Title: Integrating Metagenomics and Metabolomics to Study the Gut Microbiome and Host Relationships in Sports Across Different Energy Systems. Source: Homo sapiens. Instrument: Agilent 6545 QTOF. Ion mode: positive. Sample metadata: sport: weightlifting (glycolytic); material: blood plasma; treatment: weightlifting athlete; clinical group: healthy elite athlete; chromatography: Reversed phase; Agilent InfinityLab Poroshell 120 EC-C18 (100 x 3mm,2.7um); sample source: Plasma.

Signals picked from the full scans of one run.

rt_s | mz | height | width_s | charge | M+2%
382 | 102.013 | 1.4e3 | 7 | - | -
387 | 77.941 | 1.3e3 | 18 | - | -
387 | 67.998 | 1.2e3 | 16 | - | -
389 | 113.964 | 2.3e3 | 23 | - | -
391 | 156.974 | 1.3e3 | 8 | - | -
394 | 312.217 | 1.6e3 | 7 | - | -
400 | 221.191 | 3.6e3 | 8 | 1 | -
400 | 302.233 | 3.3e3 | 5 | - | -
400 | 97.008 | 2.0e3 | 19 | - | -
403 | 312.217 | 2.0e3 | 3 | - | -
406 | 93.984 | 2.1e3 | 18 | - | -
408 | 67.998 | 1.4e3 | 11 | - | -
408 | 118.097 | 1.3e3 | 30 | - | -
409 | 122.054 | 1.5e3 | 8 | - | -
410 | 299.111 | 2.4e3 | 5 | - | -
410 | 157.049 | 1.9e3 | 6 | - | -
410 | 128.950 | 1.3e3 | 5 | - | -
414 | 270.280 | 1.2e3 | 6 | - | -
415 | 105.070 | 1.4e3 | 20 | - | -
416 | 102.091 | 2.0e3 | 7 | - | -
416 | 97.953 | 1.5e3 | 13 | - | -
418 | 229.170 | 1.5e3 | 3 | - | -
418 | 75.974 | 1.4e3 | 10 | - | -
419 | 253.195 | 3.1e3 | 3 | - | -
419 | 293.097 | 1.3e3 | 6 | - | -
420 | 271.206 | 5.1e3 | 4 | - | -
420 | 235.094 | 1.4e3 | 12 | - | -
420 | 464.118 | 1.2e3 | 4 | - | -
424 | 67.935 | 1.7e3 | 6 | - | -
425 | 109.101 | 1.4e3 | 12 | - | -
425 | 585.375 | 1.2e3 | 21 | - | -
426 | 93.070 | 1.2e3 | 5 | - | -
427 | 99.959 | 1.4e3 | 89 | - | -
430 | 266.174 | 2.3e3 | 6 | - | -
431 | 198.186 | 5.8e3 | 5 | - | -
431 | 226.181 | 5.2e3 | 4 | - | -
431 | 163.148 | 1.6e3 | 9 | - | -
431 | 181.159 | 1.5e3 | 6 | - | -
432 | 414.301 | 1.9e3 | 4 | - | -
433 | 116.973 | 1.4e3 | 5 | - | -
434 | 102.092 | 1.7e3 | 6 | - | -
435 | 255.160 | 2.0e3 | 4 | - | -
435 | 294.168 | 2.0e3 | 4 | - | -
435 | 77.941 | 1.6e3 | 6 | - | -
436 | 72.946 | 2.1e3 | 230 | - | -
437 | 347.223 | 2.3e3 | 4 | - | -
440 | 237.148 | 1.3e3 | 5 | - | -
441 | 105.033 | 1.2e3 | 9 | - | -
442 | 414.300 | 3.0e3 | 5 | 1 | -
443 | 161.097 | 1.7e3 | 6 | - | -
443 | 358.260 | 1.6e3 | 5 | - | -
444 | 346.009 | 1.9e3 | 4 | - | -
445 | 777.693 | 3.2e3 | 4 | - | -
446 | 96.937 | 1.2e3 | 28 | - | -
448 | 117.935 | 1.5e3 | 10 | - | -
448 | 255.212 | 1.4e3 | 3 | - | -
448 | 57.935 | 1.3e3 | 14 | - | -
450 | 414.301 | 4.6e3 | 5 | 1 | -
450 | 246.152 | 1.9e3 | 9 | - | -
451 | 1072.911 | 2.4e3 | 10 | - | -
451 | 805.313 | 2.3e3 | 12 | - | -
451 | 919.497 | 1.6e3 | 10 | 1 | -
451 | 75.973 | 1.3e3 | 6 | - | -
452 | 947.938 | 7.9e3 | 13 | 1 | -
452 | 664.064 | 4.3e3 | 6 | - | -
452 | 948.277 | 2.1e3 | 13 | - | -
452 | 805.436 | 1.2e3 | 14 | - | -
453 | 948.512 | 7.0e3 | 10 | - | -
453 | 737.401 | 5.2e3 | 11 | - | -
453 | 947.795 | 5.1e3 | 13 | 1 | -
453 | 512.268 | 4.9e3 | 5 | - | -
453 | 663.859 | 4.6e3 | 4 | - | -
453 | 804.935 | 4.2e3 | 7 | - | -
453 | 919.926 | 3.3e3 | 9 | - | -
453 | 919.783 | 3.2e3 | 12 | - | -
453 | 663.962 | 3.1e3 | 9 | - | -
453 | 715.612 | 2.2e3 | 6 | 3 | -
453 | 829.323 | 2.2e3 | 9 | - | -
453 | 664.363 | 1.8e3 | 8 | - | -
453 | 737.288 | 1.7e3 | 7 | 1 | -
453 | 948.446 | 1.6e3 | 7 | 2 | -
454 | 829.449 | 7.0e3 | 12 | 1 | -
454 | 737.957 | 5.7e3 | 13 | - | -
454 | 738.069 | 4.8e3 | 12 | - | -
454 | 664.163 | 2.9e3 | 11 | - | -
454 | 919.637 | 2.5e3 | 8 | 1 | -
454 | 829.883 | 2.1e3 | 10 | - | -
454 | 947.648 | 2.0e3 | 5 | - | -
454 | 715.835 | 1.8e3 | 8 | - | -
454 | 920.354 | 1.8e3 | 9 | - | -
454 | 1072.743 | 1.5e3 | 10 | 3 | -
454 | 805.563 | 1.3e3 | 7 | - | -
454 | 67.998 | 1.3e3 | 17 | - | -
455 | 805.062 | 3.5e3 | 13 | - | -
455 | 804.812 | 3.2e3 | 10 | - | -
455 | 920.070 | 3.1e3 | 10 | - | -
455 | 299.139 | 2.9e3 | 4 | - | -
455 | 568.245 | 2.3e3 | 4 | - | -
455 | 584.263 | 2.1e3 | 4 | - | -
455 | 607.255 | 1.9e3 | 4 | - | -
455 | 804.686 | 1.8e3 | 14 | 2 | -
456 | 830.200 | 5.3e3 | 10 | - | -
456 | 948.655 | 4.1e3 | 11 | - | -
456 | 830.324 | 3.2e3 | 11 | - | -
456 | 586.371 | 2.3e3 | 7 | - | -
456 | 830.008 | 2.0e3 | 10 | - | -
456 | 1073.409 | 1.7e3 | 4 | - | -
456 | 583.256 | 1.6e3 | 4 | - | -
457 | 715.500 | 2.3e3 | 12 | - | -
457 | 1073.242 | 1.6e3 | 10 | - | -
457 | 948.424 | 1.2e3 | 16 | - | -
458 | 737.896 | 1.3e3 | 4 | 2 | -
459 | 209.117 | 7.3e3 | 5 | 1 | -
459 | 829.873 | 1.6e3 | 11 | - | -
459 | 209.132 | 1.2e3 | 4 | - | -
460 | 251.128 | 3.9e3 | 4 | - | -
461 | 412.284 | 3.9e3 | 4 | - | -
461 | 430.295 | 3.6e3 | 5 | 1 | -
461 | 466.317 | 3.2e3 | 4 | - | -
461 | 448.305 | 1.8e3 | 4 | - | -
461 | 920.215 | 1.5e3 | 13 | - | -
461 | 114.055 | 1.2e3 | 5 | - | -
462 | 266.248 | 2.9e3 | 3 | - | -
462 | 210.186 | 1.6e3 | 5 | - | -
462 | 432.311 | 1.4e3 | 6 | - | -
467 | 102.055 | 1.2e3 | 12 | - | -
467 | 177.128 | 3.9e3 | 4 | 1 | -
468 | 585.271 | 2.0e3 | 4 | - | -
468 | 149.023 | 1.9e3 | 5 | - | -
468 | 88.982 | 1.2e3 | 14 | - | -
471 | 233.190 | 3.6e3 | 4 | - | -
471 | 257.175 | 3.4e3 | 3 | - | -
471 | 829.452 | 2.0e3 | 6 | - | -
472 | 198.186 | 5.1e3 | 5 | 1 | -
472 | 275.201 | 3.9e3 | 6 | - | -
473 | 249.222 | 2.2e3 | 10 | - | -
474 | 207.175 | 2.7e3 | 23 | - | -
475 | 381.316 | 1.4e3 | 6 | - | -
477 | 737.401 | 1.2e3 | 7 | - | -
478 | 334.123 | 4.6e3 | 5 | 1 | -
478 | 830.200 | 1.2e3 | 26 | - | -
479 | 107.049 | 7.2e3 | 6 | - | -
479 | 318.078 | 2.9e3 | 5 | 1 | -
479 | 295.063 | 2.5e3 | 7 | - | -
479 | 147.080 | 2.1e3 | 7 | - | -
479 | 205.122 | 1.8e3 | 8 | - | -
479 | 487.226 | 1.7e3 | 4 | - | -
479 | 277.051 | 1.5e3 | 4 | - | -
479 | 384.275 | 1.5e3 | 4 | - | -
479 | 149.060 | 1.3e3 | 9 | - | -
479 | 163.112 | 1.2e3 | 4 | - | -
480 | 112.100 | 1.4e3 | 18 | - | -
480 | 75.974 | 1.3e3 | 32 | - | -
480 | 107.086 | 1.3e3 | 10 | - | -
480 | 261.080 | 1.2e3 | 6 | - | -
481 | 223.134 | 7.2e3 | 4 | - | -
481 | 193.159 | 1.5e3 | 8 | - | -
482 | 95.086 | 2.2e3 | 17 | - | -
482 | 228.196 | 2.0e3 | 9 | - | -
483 | 211.170 | 2.0e3 | 10 | - | -
483 | 123.117 | 1.4e3 | 11 | - | -
484 | 250.178 | 5.2e3 | 8 | 1 | -
485 | 119.087 | 2.1e3 | 7 | - | -
485 | 165.164 | 1.5e3 | 7 | - | -
485 | 173.096 | 1.4e3 | 10 | - | -
485 | 175.148 | 1.4e3 | 19 | - | -
486 | 340.248 | 3.2e3 | 4 | - | -
486 | 109.101 | 3.0e3 | 12 | - | -
486 | 114.091 | 1.2e3 | 8 | - | -
487 | 98.951 | 1.5e3 | 6 | - | -
488 | 260.047 | 4.6e3 | 4 | - | -
488 | 261.055 | 4.0e3 | 5 | - | -
488 | 195.101 | 1.8e3 | 6 | - | -
490 | 279.094 | 5.5e3 | 6 | 1 | -
490 | 225.044 | 3.1e3 | 6 | - | -
490 | 223.064 | 2.6e3 | 5 | - | -
490 | 122.054 | 1.3e3 | 15 | - | -
491 | 262.217 | 2.0e3 | 7 | - | -
493 | 77.039 | 4.2e3 | 7 | - | -
493 | 340.249 | 1.3e3 | 6 | - | -
494 | 113.964 | 2.4e3 | 15 | - | -
495 | 330.264 | 2.7e3 | 5 | - | -
496 | 225.196 | 3.8e3 | 4 | - | -
496 | 93.984 | 2.4e3 | 4 | - | -
496 | 128.950 | 1.2e3 | 11 | - | -
498 | 601.267 | 1.5e3 | 5 | - | -
498 | 718.280 | 1.5e3 | 6 | 2 | -
499 | 70.942 | 2.4e3 | 7 | - | -
499 | 225.147 | 1.6e3 | 4 | - | -
499 | 288.290 | 1.4e3 | 6 | - | -
500 | 416.316 | 1.8e3 | 5 | - | -
500 | 80.940 | 1.5e3 | 23 | - | -
501 | 118.098 | 1.2e3 | 31 | - | -
504 | 271.275 | 1.4e3 | 6 | - | -
504 | 106.942 | 1.4e3 | 8 | - | -
505 | 249.221 | 3.8e3 | 9 | 1 | -
506 | 321.091 | 2.2e3 | 6 | - | -
506 | 77.039 | 2.1e3 | 13 | - | -
506 | 233.118 | 2.0e3 | 5 | - | -
506 | 149.060 | 1.7e3 | 7 | - | -
507 | 273.110 | 2.6e3 | 5 | - | -
507 | 305.047 | 2.6e3 | 6 | - | -
507 | 205.122 | 1.6e3 | 4 | - | -
507 | 163.112 | 1.3e3 | 7 | - | -
508 | 55.935 | 3.3e3 | 8 | - | -
508 | 415.321 | 1.6e3 | 3 | - | -
509 | 387.253 | 2.9e3 | 4 | - | -
509 | 285.290 | 1.8e3 | 4 | - | -
511 | 981.949 | 4.4e3 | 8 | - | -
511 | 981.393 | 2.2e3 | 10 | 3 | -
511 | 959.717 | 1.3e3 | 6 | - | -
512 | 342.264 | 7.0e3 | 5 | 1 | -
512 | 981.503 | 6.1e3 | 7 | 3 | -
512 | 981.615 | 5.9e3 | 8 | - | -
512 | 365.278 | 3.5e3 | 4 | - | -
512 | 1079.427 | 2.5e3 | 6 | - | -
512 | 1079.300 | 2.4e3 | 8 | - | -
512 | 357.278 | 2.1e3 | 8 | - | -
512 | 1079.933 | 1.5e3 | 9 | - | -
512 | 883.955 | 1.5e3 | 4 | - | -
512 | 981.672 | 1.4e3 | 7 | - | -
512 | 1079.184 | 1.2e3 | 4 | - | -
513 | 301.285 | 3.0e3 | 4 | - | -
513 | 883.655 | 2.0e3 | 6 | - | -
513 | 1079.559 | 1.8e3 | 5 | - | -
513 | 959.603 | 1.7e3 | 8 | - | -
513 | 1063.547 | 1.6e3 | 8 | - | -
513 | 883.558 | 1.4e3 | 8 | 2 | -
514 | 887.359 | 1.3e3 | 6 | 2 | -
514 | 883.352 | 1.3e3 | 9 | 2 | -
515 | 887.754 | 2.1e3 | 10 | - | -
515 | 972.274 | 2.0e3 | 10 | - | -
515 | 988.613 | 1.2e3 | 18 | 3 | -
516 | 583.256 | 7.8e3 | 4 | 1 | -
516 | 288.323 | 7.1e3 | 5 | - | -
516 | 985.834 | 5.4e3 | 9 | 3 | -
516 | 1093.683 | 5.2e3 | 8 | - | -
516 | 972.056 | 4.2e3 | 10 | - | -
516 | 1093.806 | 3.9e3 | 7 | - | -
516 | 971.942 | 2.9e3 | 10 | - | -
516 | 1092.800 | 2.4e3 | 11 | - | -
516 | 887.659 | 2.1e3 | 9 | - | -
516 | 887.557 | 1.9e3 | 9 | - | -
516 | 1093.487 | 1.8e3 | 9 | - | -
516 | 988.834 | 1.8e3 | 6 | - | -
516 | 1093.240 | 1.6e3 | 4 | 2 | -
516 | 1088.430 | 1.4e3 | 13 | - | -
516 | 985.880 | 1.3e3 | 12 | 3 | -
516 | 972.613 | 1.2e3 | 6 | - | -
517 | 1093.055 | 6.5e3 | 10 | 2 | -
517 | 1092.930 | 4.8e3 | 10 | 2 | -
517 | 881.653 | 4.1e3 | 8 | 2 | -
517 | 985.719 | 4.1e3 | 9 | 3 | -
517 | 1089.309 | 3.5e3 | 11 | - | -
517 | 971.829 | 3.3e3 | 9 | 3 | -
517 | 982.172 | 2.5e3 | 12 | - | -
517 | 977.832 | 1.4e3 | 6 | 3 | -
517 | 988.718 | 1.4e3 | 10 | - | -
517 | 1093.121 | 1.3e3 | 8 | 2 | -
517 | 887.651 | 1.2e3 | 7 | - | -
518 | 290.269 | 4.6e3 | 5 | - | -
518 | 416.214 | 4.1e3 | 8 | 1 | -
518 | 982.278 | 3.3e3 | 13 | - | -
518 | 869.147 | 2.8e3 | 10 | - | -
518 | 887.449 | 2.2e3 | 13 | - | -
518 | 868.846 | 1.8e3 | 10 | 2 | -
518 | 984.045 | 1.8e3 | 8 | - | -
518 | 1050.159 | 1.8e3 | 6 | - | -
518 | 1000.171 | 1.5e3 | 9 | - | -
518 | 882.009 | 1.5e3 | 7 | - | -
518 | 984.271 | 1.5e3 | 9 | - | -
518 | 1080.801 | 1.4e3 | 7 | - | -
518 | 1000.132 | 1.4e3 | 5 | - | -
518 | 983.822 | 1.3e3 | 9 | 3 | -
519 | 881.752 | 5.7e3 | 9 | 2 | -
519 | 882.354 | 4.2e3 | 8 | - | -
519 | 971.718 | 3.7e3 | 12 | 3 | -
519 | 1000.632 | 3.1e3 | 3 | - | -
519 | 980.441 | 2.5e3 | 9 | - | -
519 | 979.272 | 2.5e3 | 7 | - | -
519 | 971.604 | 2.4e3 | 10 | - | -
519 | 965.548 | 2.4e3 | 9 | - | -
519 | 585.270 | 2.4e3 | 5 | - | -
519 | 982.496 | 2.2e3 | 7 | - | -
519 | 985.604 | 2.2e3 | 10 | - | -
519 | 702.341 | 2.1e3 | 8 | 1 | -
519 | 1092.665 | 2.1e3 | 6 | - | -
519 | 1089.064 | 2.1e3 | 6 | 2 | -
519 | 1084.051 | 1.9e3 | 6 | - | -
519 | 980.559 | 1.9e3 | 8 | 2 | -
519 | 1088.927 | 1.8e3 | 10 | 2 | -
519 | 1083.674 | 1.8e3 | 6 | - | -
519 | 968.158 | 1.8e3 | 5 | 3 | -
519 | 801.869 | 1.5e3 | 7 | - | -
519 | 1014.645 | 1.5e3 | 10 | - | -
519 | 968.273 | 1.3e3 | 6 | - | -
520 | 1086.110 | 5.8e3 | 9 | 1 | -
520 | 980.112 | 5.3e3 | 10 | 2 | -
520 | 633.255 | 4.9e3 | 4 | 1 | -
520 | 966.162 | 3.6e3 | 10 | - | -
520 | 869.251 | 3.1e3 | 6 | - | -
520 | 965.160 | 2.5e3 | 9 | - | -
520 | 982.388 | 2.4e3 | 17 | - | -
520 | 868.948 | 2.4e3 | 6 | 2 | -
520 | 968.390 | 2.2e3 | 8 | - | -
520 | 1085.551 | 2.0e3 | 9 | - | -
520 | 1083.803 | 1.7e3 | 8 | - | -
520 | 971.490 | 1.6e3 | 13 | 2 | -
520 | 881.551 | 1.6e3 | 6 | - | -
520 | 984.257 | 1.5e3 | 8 | - | -
520 | 1092.555 | 1.5e3 | 6 | - | -
520 | 882.450 | 1.5e3 | 9 | - | -
520 | 288.156 | 1.4e3 | 9 | - | -
520 | 1014.271 | 1.4e3 | 8 | 2 | -
520 | 982.605 | 1.4e3 | 11 | - | -
520 | 1000.274 | 1.3e3 | 12 | - | -
520 | 801.773 | 1.2e3 | 8 | - | -
520 | 1050.034 | 1.2e3 | 10 | - | -
521 | 1086.240 | 7.2e3 | 7 | - | -
521 | 81.938 | 4.8e3 | 20 | - | -
521 | 1089.185 | 3.2e3 | 11 | - | -
521 | 869.048 | 2.6e3 | 8 | - | -
521 | 985.488 | 2.5e3 | 7 | - | -
521 | 1000.391 | 2.3e3 | 8 | - | -
521 | 1050.409 | 2.2e3 | 8 | - | -
521 | 1089.691 | 2.0e3 | 15 | - | -
521 | 1014.522 | 2.0e3 | 8 | - | -
521 | 87.924 | 1.7e3 | 21 | - | -
521 | 982.721 | 1.5e3 | 8 | - | -
521 | 1088.179 | 1.3e3 | 10 | 2 | -
521 | 984.385 | 1.3e3 | 9 | - | -
521 | 1088.808 | 1.3e3 | 10 | 1 | -
521 | 980.949 | 1.2e3 | 10 | 3 | -
521 | 1090.918 | 1.2e3 | 9 | - | -
522 | 1073.299 | 4.8e3 | 6 | 2 | -
522 | 106.086 | 4.7e3 | 10 | - | -
522 | 538.351 | 3.7e3 | 4 | - | -
522 | 1086.616 | 3.6e3 | 7 | - | -
522 | 289.326 | 3.0e3 | 4 | - | -
522 | 1089.177 | 2.2e3 | 7 | - | -
522 | 954.383 | 1.8e3 | 11 | - | -
522 | 965.435 | 1.6e3 | 7 | - | -
522 | 426.322 | 1.6e3 | 4 | - | -
522 | 954.605 | 1.3e3 | 5 | - | -
522 | 544.340 | 1.3e3 | 13 | - | -
523 | 355.264 | 5.7e3 | 4 | - | -
523 | 1073.550 | 4.9e3 | 9 | - | -
523 | 1073.423 | 4.0e3 | 8 | - | -
523 | 1000.512 | 2.7e3 | 10 | - | -
523 | 373.274 | 2.6e3 | 4 | - | -
523 | 954.266 | 2.1e3 | 10 | - | -
523 | 1073.171 | 2.0e3 | 12 | 2 | -
523 | 1074.054 | 1.7e3 | 7 | - | -
523 | 1085.739 | 1.3e3 | 6 | - | -
523 | 1080.420 | 1.3e3 | 7 | - | -
523 | 954.713 | 1.2e3 | 10 | - | -
524 | 342.265 | 6.6e3 | 3 | - | -
524 | 982.503 | 2.7e3 | 10 | - | -
524 | 1073.924 | 2.3e3 | 9 | - | -
524 | 972.149 | 1.4e3 | 7 | - | -
525 | 244.264 | 2.8e3 | 4 | - | -
525 | 980.226 | 1.6e3 | 7 | - | -
525 | 236.238 | 1.5e3 | 4 | - | -
527 | 1087.241 | 3.1e3 | 10 | 2 | -
527 | 1093.042 | 1.7e3 | 6 | - | -
527 | 1090.180 | 1.2e3 | 9 | - | -
528 | 121.040 | 3.4e3 | 5 | - | -
528 | 1087.608 | 3.4e3 | 9 | 3 | -
528 | 966.611 | 3.1e3 | 11 | - | -
528 | 93.033 | 2.5e3 | 4 | - | -
528 | 966.946 | 2.2e3 | 9 | - | -
528 | 1090.061 | 1.5e3 | 9 | - | -
528 | 967.167 | 1.3e3 | 8 | - | -
528 | 99.959 | 1.2e3 | 20 | - | -
529 | 1087.813 | 7.7e3 | 8 | - | -
529 | 1070.927 | 3.9e3 | 8 | 2 | -
529 | 966.504 | 3.8e3 | 11 | - | -
529 | 1087.496 | 3.3e3 | 9 | - | -
529 | 1087.371 | 3.1e3 | 9 | - | -
529 | 952.160 | 1.9e3 | 6 | - | -
529 | 1087.867 | 1.6e3 | 9 | 3 | -
530 | 1071.304 | 6.7e3 | 12 | - | -
530 | 149.035 | 4.2e3 | 9 | - | -
530 | 1071.684 | 4.2e3 | 13 | - | -
530 | 966.392 | 3.0e3 | 12 | 3 | -
530 | 200.238 | 1.9e3 | 4 | - | -
530 | 1070.802 | 1.9e3 | 9 | - | -
530 | 1094.178 | 1.4e3 | 22 | - | -
531 | 1071.054 | 5.6e3 | 7 | 2 | -
531 | 456.333 | 3.6e3 | 3 | - | -
531 | 1071.806 | 3.5e3 | 7 | - | -
531 | 1087.131 | 2.1e3 | 11 | 2 | -
531 | 207.175 | 1.8e3 | 12 | - | -
531 | 952.272 | 1.6e3 | 7 | - | -
531 | 1094.300 | 1.5e3 | 8 | - | -
531 | 1089.802 | 1.4e3 | 10 | - | -
531 | 952.381 | 1.4e3 | 13 | - | -
531 | 1094.555 | 1.3e3 | 5 | - | -
532 | 342.264 | 7.2e3 | 3 | - | -
532 | 1071.180 | 7.1e3 | 8 | - | -
